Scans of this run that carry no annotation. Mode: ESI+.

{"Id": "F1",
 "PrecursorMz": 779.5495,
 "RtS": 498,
 "mz": [309.280, 776.524, 779.550],
 "rel": [498, 174, 10000]}

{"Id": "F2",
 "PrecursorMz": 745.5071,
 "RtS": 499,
 "mz": [745.507],
 "rel": [10000]}

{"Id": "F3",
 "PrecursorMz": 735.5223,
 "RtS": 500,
 "mz": [309.279, 735.522],
 "rel": [211, 10000]}

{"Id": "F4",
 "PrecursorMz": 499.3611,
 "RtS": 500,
 "mz": [90.977, 128.955, 158.964, 499.360],
 "rel": [1848, 371, 1481, 10000]}

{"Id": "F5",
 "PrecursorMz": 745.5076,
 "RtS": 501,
 "mz": [158.962, 200.951, 216.920, 226.951, 336.929, 463.262, 743.466, 743.965, 745.508],
 "rel": [51, 407, 79, 155, 92, 85, 305, 94, 10000]}

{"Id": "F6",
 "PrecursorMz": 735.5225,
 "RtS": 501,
 "mz": [90.977, 128.953, 158.965, 200.953, 216.926, 226.953, 307.267, 309.276, 731.487, 732.444, 732.492, 733.463, 735.523],
 "rel": [128, 168, 157, 393, 147, 279, 122, 212, 173, 260, 396, 359, 10000]}

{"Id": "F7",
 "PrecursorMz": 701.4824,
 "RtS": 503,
 "mz": [90.979, 158.962, 200.954, 226.951, 307.262, 308.269, 362.930, 699.438, 699.951, 701.482],
 "rel": [461, 648, 391, 2603, 313, 296, 320, 398, 472, 10000]}

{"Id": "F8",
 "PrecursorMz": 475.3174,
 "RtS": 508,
 "mz": [120.966, 153.090, 171.100, 200.953, 233.056, 251.066, 252.069, 363.193, 364.194, 475.319],
 "rel": [1564, 871, 2122, 1368, 458, 10000, 1586, 2729, 581, 2798]}

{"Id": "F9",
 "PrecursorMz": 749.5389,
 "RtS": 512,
 "mz": [158.965, 200.952, 216.922, 218.919, 226.955, 342.867, 746.459, 746.500, 747.464, 749.539],
 "rel": [147, 119, 208, 93, 210, 96, 109, 97, 79, 10000]}

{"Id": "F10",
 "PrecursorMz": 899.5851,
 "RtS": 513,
 "mz": [90.977, 158.966, 200.952, 216.922, 218.921, 226.951, 227.199, 307.266, 352.912, 378.907, 420.899, 430.914, 488.902, 498.906, 556.882, 864.022, 896.230, 897.492, 899.580],
 "rel": [560, 603, 784, 713, 784, 3131, 455, 965, 609, 658, 560, 417, 548, 450, 560, 455, 499, 433, 10000]}

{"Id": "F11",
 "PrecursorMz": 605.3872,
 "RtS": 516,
 "mz": [128.952, 158.966, 200.952, 216.919, 311.299, 336.928, 602.379, 605.389],
 "rel": [266, 228, 2113, 236, 391, 244, 481, 10000]}

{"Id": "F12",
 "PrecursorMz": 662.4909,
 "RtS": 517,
 "mz": [158.968, 200.953, 216.922, 252.875, 311.300, 320.861, 662.488],
 "rel": [931, 1936, 1532, 1076, 1107, 1149, 10000]}

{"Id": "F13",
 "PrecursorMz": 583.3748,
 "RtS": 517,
 "mz": [311.295, 583.374],
 "rel": [239, 10000]}

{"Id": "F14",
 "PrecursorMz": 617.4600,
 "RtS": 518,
 "mz": [200.955, 216.928, 226.951, 228.970, 267.950, 269.941, 274.935, 289.946, 294.940, 329.963, 331.955, 333.950, 351.956, 371.970, 373.969, 393.973, 413.984, 415.970, 433.989, 455.995, 457.986, 475.994, 477.993, 540.005, 541.008, 558.012, 583.374, 583.872, 584.370, 602.038, 614.384, 614.889, 617.460],
 "rel": [190, 197, 186, 179, 290, 262, 232, 453, 202, 179, 511, 278, 232, 186, 265, 1267, 369, 694, 216, 789, 237, 1061, 1548, 4084, 520, 1300, 1088, 931, 562, 220, 487, 260, 10000]}

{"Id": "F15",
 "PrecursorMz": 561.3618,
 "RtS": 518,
 "mz": [90.977, 158.963, 226.952, 311.295, 558.347, 559.123, 559.427, 559.513, 561.362],
 "rel": [94, 73, 74, 222, 84, 80, 80, 235, 10000]}

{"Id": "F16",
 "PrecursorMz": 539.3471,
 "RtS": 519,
 "mz": [200.951, 208.889, 282.279, 311.294, 312.298, 539.347],
 "rel": [663, 79, 116, 392, 124, 10000]}

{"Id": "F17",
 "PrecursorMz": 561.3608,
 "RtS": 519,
 "mz": [90.974, 158.963, 226.951, 242.847, 311.292, 559.516, 561.361],
 "rel": [589, 503, 726, 440, 486, 972, 10000]}

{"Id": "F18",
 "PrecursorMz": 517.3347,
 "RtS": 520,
 "mz": [128.954, 184.886, 311.294, 437.342, 515.388, 517.335],
 "rel": [89, 147, 115, 97, 129, 10000]}

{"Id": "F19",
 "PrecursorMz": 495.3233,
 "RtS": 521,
 "mz": [90.976, 158.965, 184.886, 226.953, 311.293, 312.301, 495.321],
 "rel": [216, 411, 369, 351, 448, 201, 10000]}

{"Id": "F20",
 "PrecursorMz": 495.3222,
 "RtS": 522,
 "mz": [90.976, 158.962, 184.886, 226.952, 242.845, 252.876, 495.321],
 "rel": [659, 1110, 403, 543, 314, 284, 10000]}

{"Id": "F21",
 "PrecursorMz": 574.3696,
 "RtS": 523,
 "mz": [158.964, 190.924, 200.949, 574.369],
 "rel": [195, 141, 155, 10000]}

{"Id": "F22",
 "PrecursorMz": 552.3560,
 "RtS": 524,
 "mz": [158.966, 550.628, 552.356],
 "rel": [187, 737, 10000]}

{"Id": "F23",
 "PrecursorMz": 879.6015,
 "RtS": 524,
 "mz": [200.953, 311.303, 336.927, 877.588, 879.602],
 "rel": [88, 71, 57, 135, 10000]}

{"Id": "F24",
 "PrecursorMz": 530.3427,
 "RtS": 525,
 "mz": [89.062, 90.975, 158.966, 200.954, 337.315, 530.341],
 "rel": [170, 193, 175, 792, 162, 10000]}

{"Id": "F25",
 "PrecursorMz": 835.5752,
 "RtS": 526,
 "mz": [158.964, 226.952, 833.560, 835.575],
 "rel": [53, 212, 283, 10000]}

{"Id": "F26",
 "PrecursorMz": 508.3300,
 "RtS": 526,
 "mz": [184.888, 508.330],
 "rel": [227, 10000]}

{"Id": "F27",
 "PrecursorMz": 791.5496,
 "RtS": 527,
 "mz": [200.953, 789.529, 791.549],
 "rel": [67, 698, 10000]}

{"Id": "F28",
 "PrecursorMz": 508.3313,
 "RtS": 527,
 "mz": [506.329, 508.329],
 "rel": [971, 10000]}

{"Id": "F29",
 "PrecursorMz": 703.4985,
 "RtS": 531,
 "mz": [90.976, 158.965, 200.953, 226.953, 680.756, 700.439, 701.484, 703.497],
 "rel": [370, 902, 234, 2939, 219, 399, 399, 10000]}

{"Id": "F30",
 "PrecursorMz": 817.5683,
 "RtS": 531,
 "mz": [226.953, 794.162, 815.547, 817.566],
 "rel": [77, 50, 127, 10000]}

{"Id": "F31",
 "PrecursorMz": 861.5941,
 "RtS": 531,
 "mz": [158.966, 200.952, 226.952, 320.865, 336.928, 362.927, 388.847, 439.216, 837.520, 860.066, 861.591],
 "rel": [1134, 581, 2451, 596, 432, 385, 500, 370, 490, 452, 10000]}

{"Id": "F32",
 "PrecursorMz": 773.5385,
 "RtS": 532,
 "mz": [158.962, 200.953, 226.951, 708.474, 771.526, 773.539],
 "rel": [62, 97, 208, 55, 152, 10000]}

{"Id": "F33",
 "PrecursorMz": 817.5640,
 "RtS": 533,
 "mz": [140.070, 158.964, 216.924, 226.951, 352.899, 793.487, 793.814, 815.532, 817.562],
 "rel": [603, 589, 646, 2620, 639, 732, 983, 797, 10000]}

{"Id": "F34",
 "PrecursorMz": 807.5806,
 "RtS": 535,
 "mz": [158.964, 200.951, 216.925, 226.953, 264.926, 336.926, 472.894, 807.582],
 "rel": [99, 405, 185, 240, 84, 133, 91, 10000]}

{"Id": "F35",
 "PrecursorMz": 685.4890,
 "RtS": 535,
 "mz": [158.965, 200.955, 216.923, 226.953, 352.902, 620.413, 685.486],
 "rel": [569, 262, 364, 694, 181, 262, 10000]}

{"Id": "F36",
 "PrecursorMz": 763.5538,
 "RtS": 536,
 "mz": [140.069, 158.963, 200.952, 216.923, 218.918, 226.952, 730.481, 730.985, 731.485, 763.554],
 "rel": [50, 115, 88, 194, 79, 309, 137, 61, 69, 10000]}

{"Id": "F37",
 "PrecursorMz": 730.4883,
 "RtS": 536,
 "mz": [158.964, 200.952, 216.921, 218.923, 226.953, 252.874, 307.264, 320.865, 524.830, 664.436, 710.448, 727.456, 728.490, 730.484],
 "rel": [653, 1099, 590, 565, 1375, 841, 546, 1915, 515, 477, 967, 546, 2771, 10000]}

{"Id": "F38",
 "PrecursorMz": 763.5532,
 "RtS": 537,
 "mz": [90.976, 158.965, 216.922, 218.919, 226.951, 294.939, 336.926, 337.163, 352.893, 422.874, 730.974, 739.470, 739.805, 740.127, 761.459, 763.553],
 "rel": [415, 376, 850, 506, 1836, 205, 205, 189, 358, 196, 189, 312, 271, 258, 182, 10000]}

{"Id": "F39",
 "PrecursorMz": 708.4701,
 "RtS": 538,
 "mz": [158.965, 174.952, 184.889, 190.921, 200.951, 226.950, 232.912, 242.851, 310.929, 336.923, 368.890, 676.456, 705.449, 708.472],
 "rel": [977, 526, 558, 446, 1460, 515, 887, 504, 590, 690, 542, 547, 435, 10000]}

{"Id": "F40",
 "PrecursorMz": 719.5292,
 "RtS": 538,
 "mz": [174.952, 200.952, 226.951, 252.878, 310.926, 320.866, 378.916, 686.449, 686.951, 695.444, 695.767, 719.528],
 "rel": [107, 163, 100, 86, 74, 69, 78, 91, 89, 53, 68, 10000]}

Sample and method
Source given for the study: Marine Sediment
MS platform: impact
Study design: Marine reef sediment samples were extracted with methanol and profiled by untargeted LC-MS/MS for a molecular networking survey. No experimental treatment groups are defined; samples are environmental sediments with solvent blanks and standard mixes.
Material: marine reef sediment
Method: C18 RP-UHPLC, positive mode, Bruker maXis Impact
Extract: 50% methanol
Dataset: SEED Sediment Samples Dec 2018
